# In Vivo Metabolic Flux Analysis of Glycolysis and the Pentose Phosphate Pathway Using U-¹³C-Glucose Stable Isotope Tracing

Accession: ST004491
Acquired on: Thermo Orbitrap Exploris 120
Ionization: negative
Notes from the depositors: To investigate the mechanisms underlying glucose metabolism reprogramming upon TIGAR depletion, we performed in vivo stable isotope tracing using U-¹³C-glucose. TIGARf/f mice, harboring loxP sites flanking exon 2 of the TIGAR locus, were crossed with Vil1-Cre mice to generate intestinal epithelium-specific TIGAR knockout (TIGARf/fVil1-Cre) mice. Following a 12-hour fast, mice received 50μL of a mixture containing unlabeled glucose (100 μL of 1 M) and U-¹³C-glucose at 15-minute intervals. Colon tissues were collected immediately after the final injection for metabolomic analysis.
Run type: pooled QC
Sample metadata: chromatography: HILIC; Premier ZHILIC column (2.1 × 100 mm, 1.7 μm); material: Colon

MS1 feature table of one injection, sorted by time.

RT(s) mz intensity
216 309.171 2.8e4
216 180.067 2.7e4
216 195.139 2.6e4
216 249.150 4.2e4
216 193.087 3.1e4
216 156.078 2.9e4
217 201.124 1.2e5
217 268.059 4.8e4
218 211.082 5.7e4
218 294.903 4.8e4
218 392.880 3.9e4
218 165.979 2.9e4
220 256.961 5.3e4
220 223.020 3.0e4
221 232.925 1.3e5
221 155.046 5.5e4
221 294.960 3.5e4
221 206.964 3.1e4
221 178.984 7.1e4
221 185.012 4.6e4
221 236.953 4.3e4
221 173.958 3.7e4
221 179.935 2.9e4
221 174.955 2.9e4
222 196.994 1.9e5
222 158.939 1.5e5
222 155.947 5.3e4
222 187.109 3.4e4
222 226.012 3.4e4
222 190.051 2.8e4
222 156.944 4.1e4
222 275.125 2.9e4
222 275.054 2.7e4
223 170.046 1.0e5
223 189.040 6.5e4
223 290.088 5.5e4
223 332.099 5.2e4
223 269.139 4.4e4
223 241.145 3.2e4
223 202.072 3.0e4
